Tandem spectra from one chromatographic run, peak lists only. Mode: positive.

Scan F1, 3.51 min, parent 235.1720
86.0980 100.00%
129.0534 22.35%
159.0806 14.09%
167.0650 14.78%
173.1338 16.84%
217.1085 22.00%

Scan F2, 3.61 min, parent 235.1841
86.0960 18.41%
167.0248 2.71%
194.9856 2.43%
216.1322 1.67%
216.9720 1.31%
231.9283 1.95%
235.1802 100.00%

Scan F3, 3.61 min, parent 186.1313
118.0646 7.74%
124.0790 8.35%
128.0957 20.57%
145.1052 59.47%
163.1142 100.00%
164.1107 17.92%
165.1073 11.00%
167.1099 10.80%
171.0973 13.23%
175.9759 8.35%
181.1216 36.25%
186.1316 65.58%

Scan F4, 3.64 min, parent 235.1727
86.0980 100.00%
158.0917 27.54%
177.1256 15.16%
193.1218 11.80%
194.9787 13.20%
217.1094 17.42%

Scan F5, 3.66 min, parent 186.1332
111.0597 14.72%
127.0930 18.18%
139.1110 9.27%
140.0057 9.64%
162.9883 8.91%
163.1136 100.00%
164.1171 16.19%
169.0472 6.37%
181.1226 34.38%
181.9454 8.18%

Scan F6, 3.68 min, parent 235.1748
86.0965 100.00%
87.0980 20.71%
116.9705 12.11%
125.0313 4.85%
159.0701 22.68%
195.0956 15.42%
206.0600 7.49%
210.8645 14.10%
218.1176 9.03%

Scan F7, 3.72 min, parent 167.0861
84.9598 8.20%
102.9717 9.35%
125.9778 8.20%
134.9917 6.04%
143.9972 4.89%
162.0061 9.21%
164.8046 3.60%
167.0861 100.00%

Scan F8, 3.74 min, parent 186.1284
107.0522 8.71%
127.0903 7.96%
145.1081 16.21%
151.1105 7.21%
163.1158 100.00%
164.1083 19.37%
165.1191 6.76%
180.0175 7.21%
181.1237 29.74%
186.1299 85.89%

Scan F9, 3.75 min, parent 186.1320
75.0232 5.83%
84.9590 4.69%
127.0936 13.66%
135.0870 7.54%
145.1037 26.17%
149.0956 7.82%
163.1136 100.00%
164.1108 6.54%
181.1269 38.70%
181.9525 11.10%
186.1331 58.20%

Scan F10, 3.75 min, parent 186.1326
90.0570 6.00%
116.0023 4.88%
127.0936 3.76%
140.1061 5.49%
145.1046 20.45%
159.0035 7.32%
160.0565 8.24%
162.0034 4.78%
162.1021 5.90%
163.1158 100.00%
164.1175 4.17%
168.1042 4.48%
181.1247 54.64%
186.1299 36.21%

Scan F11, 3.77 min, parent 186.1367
89.0422 7.68%
93.0349 6.76%
126.0667 10.06%
127.0861 4.50%
128.9531 8.21%
140.9961 7.95%
143.9962 10.86%
144.9860 3.05%
145.1097 5.17%
145.9541 3.97%
146.1063 7.15%
157.0268 8.48%
162.8943 6.09%
163.1138 100.00%
163.9444 6.88%
167.1053 5.43%
180.0222 8.87%
181.0085 8.08%
181.1217 27.29%
186.1337 47.95%

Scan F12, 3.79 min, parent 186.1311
75.0246 7.60%
93.0401 14.88%
99.0609 5.43%
107.0480 7.75%
127.0954 26.37%
144.0010 9.45%
145.1069 5.27%
163.1145 100.00%
164.1195 14.42%
181.1260 13.79%
186.1329 44.97%

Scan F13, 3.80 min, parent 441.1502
133.0852 11.18%
219.0822 9.22%
228.0690 16.20%
229.0558 5.03%
232.9472 8.94%
244.0441 14.25%
247.0941 15.64%
277.0955 10.06%
337.1939 13.68%
353.0137 10.61%
441.1447 100.00%

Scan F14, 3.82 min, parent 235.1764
86.0977 100.00%
87.1004 23.47%
125.0286 11.59%
190.0624 14.29%
205.0872 16.17%
209.0311 14.02%
217.1056 23.74%
218.1118 18.34%

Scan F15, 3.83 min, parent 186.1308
77.0011 6.10%
90.0440 8.22%
99.0632 8.92%
105.0652 4.93%
116.0441 5.40%
117.0684 8.69%
125.0378 7.86%
128.1018 7.63%
159.0136 4.69%
163.1149 100.00%
164.1164 11.97%
165.1119 5.87%
167.1431 8.10%
181.1251 64.31%
186.1290 59.62%

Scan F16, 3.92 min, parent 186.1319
79.0217 6.21%
84.9603 4.37%
93.0377 8.84%
111.0427 6.41%
115.0557 4.66%
117.9765 3.69%
127.0955 8.45%
145.1076 4.86%
158.9629 6.31%
163.1150 100.00%
164.1138 13.01%
181.1256 35.72%
182.1285 5.63%
186.1323 75.05%

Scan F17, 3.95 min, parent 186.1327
103.0388 6.33%
127.0744 6.76%
127.0955 19.53%
141.0007 2.90%
145.1370 8.26%
162.1095 8.26%
163.1160 86.91%
164.1190 9.77%
181.0410 6.22%
181.1277 41.85%
186.1310 100.00%

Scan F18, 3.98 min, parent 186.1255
77.0051 6.92%
93.0325 6.92%
97.0418 8.55%
114.9738 9.23%
118.0313 6.92%
121.0671 5.70%
127.0916 3.94%
143.1044 9.77%
145.1048 24.43%
146.1121 13.16%
163.1149 100.00%
164.1196 23.20%
181.1266 56.33%
182.1252 20.09%

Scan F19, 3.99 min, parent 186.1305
99.0592 7.48%
111.0773 7.20%
121.0695 7.90%
145.1008 2.40%
163.1163 78.86%
163.9380 8.04%
164.1192 20.03%
168.1021 8.04%
181.1268 18.76%
182.1338 8.47%
186.1303 100.00%

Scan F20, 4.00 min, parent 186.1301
93.0337 6.86%
117.9764 5.67%
127.0940 6.34%
136.0872 8.71%
145.1055 14.25%
147.0847 5.94%
147.0981 6.60%
157.0812 5.94%
162.0021 4.88%
163.1149 100.00%
164.1231 5.80%
177.0163 5.54%
181.1265 17.42%
182.1290 7.12%
186.1306 80.22%

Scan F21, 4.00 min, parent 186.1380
79.0228 4.66%
88.0195 3.45%
99.0651 6.62%
139.0806 3.54%
145.1014 15.75%
151.1508 3.82%
161.0965 2.70%
162.0051 2.61%
163.1144 100.00%
164.1563 3.73%
168.1249 4.85%
181.0916 3.82%
181.1266 56.10%
181.9538 5.59%
182.1277 5.40%

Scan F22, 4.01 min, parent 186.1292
107.0541 6.49%
121.0744 3.37%
127.0920 5.05%
145.1030 11.21%
162.0961 3.62%
163.0798 3.12%
163.1159 100.00%
164.1163 24.68%
174.9709 2.95%
181.1261 18.79%
186.1308 98.93%

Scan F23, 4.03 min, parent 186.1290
75.0258 5.97%
89.0404 5.97%
95.0442 3.96%
97.0660 6.21%
121.0692 4.76%
127.0919 3.55%
145.1033 18.08%
163.1158 100.00%
164.1161 16.06%
165.1111 10.41%
177.0198 4.28%
179.0605 4.52%
181.1238 14.28%
181.9570 5.81%
182.1281 4.84%
186.1299 60.45%

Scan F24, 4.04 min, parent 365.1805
89.0565 22.36%
105.0349 8.77%
113.0261 26.32%
117.0954 22.80%
133.0517 32.01%
135.1010 21.92%
151.0960 18.42%
157.0517 62.70%
158.0546 39.04%
203.0880 54.39%
204.0667 16.66%
204.0992 28.52%
205.8172 5.26%
206.0933 25.88%
213.0746 26.76%
245.1092 22.36%
251.0382 30.27%
257.0858 8.33%
261.9528 15.36%
291.1473 100.00%
319.1450 30.27%
363.2587 16.66%

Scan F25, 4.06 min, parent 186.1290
93.0365 4.64%
96.0877 4.11%
100.0666 4.41%
101.0433 4.72%
127.0926 7.84%
145.1040 12.63%
163.1148 100.00%
164.1146 6.39%
181.1029 3.81%
181.1287 38.89%
181.9440 3.65%
182.1256 9.13%
186.1324 95.41%

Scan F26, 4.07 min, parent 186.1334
93.0353 4.36%
107.0524 4.45%
121.0687 5.99%
127.0968 11.89%
135.0817 4.28%
145.1028 17.29%
146.1115 3.16%
147.1108 3.51%
161.1005 4.62%
163.0570 4.02%
163.1155 89.84%
164.1174 5.22%
177.0208 4.96%
181.1240 37.38%
182.1181 3.42%
182.1390 4.79%
186.1308 100.00%

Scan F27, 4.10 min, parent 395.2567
155.1419 4.91%
157.1479 4.25%
176.1194 3.30%
179.0065 2.42%
209.0804 4.32%
210.2256 2.13%
211.0136 4.25%
212.2014 99.71%
213.2069 20.02%
226.1384 3.23%
245.0440 3.88%
273.1135 2.71%
294.9386 3.96%
309.0186 4.62%
331.1974 2.79%
332.0554 2.79%
349.9410 3.81%
388.1472 3.08%
393.1903 5.43%
393.2248 3.59%
395.2590 100.00%

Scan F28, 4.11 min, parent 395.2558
89.0521 6.92%
96.0545 3.91%
137.1293 7.01%
157.1068 6.46%
212.2012 100.00%
213.2078 22.20%
214.2077 4.37%
243.0354 3.55%
270.9171 4.28%
281.1763 3.91%
313.0446 3.00%
355.2371 3.82%
357.1472 3.27%
358.2624 6.19%
364.9482 3.73%
379.2463 5.55%
395.2616 76.42%

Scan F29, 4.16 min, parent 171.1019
81.0651 7.64%
93.0716 23.61%
107.0837 17.36%
111.0471 16.66%
111.0821 17.36%
130.0112 29.86%
131.0027 22.91%
148.9682 11.46%
171.0983 100.00%

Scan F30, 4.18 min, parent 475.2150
197.8647 5.83%
227.1191 7.00%
249.0924 9.50%
255.0249 7.67%
261.1062 7.33%
261.9384 5.83%
269.1055 3.83%
278.1954 7.00%
319.0000 7.00%
332.2292 6.50%
351.0767 7.33%
372.6727 2.67%
412.2644 12.16%
415.1681 4.50%
415.2450 5.67%
429.1497 7.17%
432.1984 4.67%
472.2349 4.50%
475.2106 100.00%

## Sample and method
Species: Homo sapiens
MS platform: maXis
Preparation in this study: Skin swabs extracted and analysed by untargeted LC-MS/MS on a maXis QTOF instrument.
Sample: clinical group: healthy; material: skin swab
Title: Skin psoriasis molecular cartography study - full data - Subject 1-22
